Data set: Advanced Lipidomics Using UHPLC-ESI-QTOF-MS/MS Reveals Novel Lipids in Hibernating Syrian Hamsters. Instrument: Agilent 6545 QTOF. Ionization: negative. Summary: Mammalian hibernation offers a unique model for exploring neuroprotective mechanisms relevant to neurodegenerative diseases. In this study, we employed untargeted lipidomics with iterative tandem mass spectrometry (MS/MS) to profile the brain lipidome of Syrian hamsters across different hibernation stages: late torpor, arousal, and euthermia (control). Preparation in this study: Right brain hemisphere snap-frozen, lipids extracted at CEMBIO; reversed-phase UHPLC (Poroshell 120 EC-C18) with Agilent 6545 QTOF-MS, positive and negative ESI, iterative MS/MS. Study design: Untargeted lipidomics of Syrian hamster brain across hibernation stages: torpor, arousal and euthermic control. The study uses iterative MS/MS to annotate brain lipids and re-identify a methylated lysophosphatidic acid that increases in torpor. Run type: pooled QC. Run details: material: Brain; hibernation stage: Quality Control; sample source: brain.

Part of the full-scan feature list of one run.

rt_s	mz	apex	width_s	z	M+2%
41	325.065	1.5e4	2	1	-
41	303.083	1.8e5	4	1	2
41	285.073	9.9e4	4	1	2
41	607.173	7.1e3	2	1	-
42	188.056	1.1e4	3	1	-
42	500.082	6.6e3	2	1	-
42	174.041	1.6e5	3	1	-
42	130.051	6.6e4	3	1	-
42	138.970	1.3e4	2	-	-
42	114.020	6.7e3	3	-	-
42	195.992	6.7e3	2	-	-
43	273.038	1.3e5	2	1	2
43	577.128	4.7e4	2	-	-
43	582.144	4.0e4	2	-	-
43	328.034	1.9e4	2	1	12
43	245.043	1.3e4	2	-	-
43	161.045	8.8e3	4	-	-
43	314.018	8.6e3	2	1	22
43	429.082	7.8e3	2	-	-
43	128.036	4.1e5	2	1	-
43	122.969	2.2e5	2	-	-
43	187.072	1.5e5	2	1	-
43	296.008	8.4e4	2	1	4
43	308.098	7.4e4	2	1	-
43	146.046	5.3e4	3	1	-
43	124.991	4.8e4	2	-	-
43	166.018	4.0e4	2	-	-
43	102.056	3.4e4	4	1	-
43	115.004	3.2e4	3	1	-
43	167.021	2.7e4	2	-	-
43	322.114	1.9e4	2	1	-
43	105.019	1.7e4	3	-	-
43	240.018	1.7e4	2	-	-
43	152.002	1.6e4	2	-	-
43	125.072	1.4e4	2	-	-
43	259.022	1.4e4	2	1	-
43	217.083	1.3e4	2	-	-
43	185.021	1.2e4	2	-	-
43	134.894	1.1e4	2	-	-
43	280.103	1.1e4	2	1	-
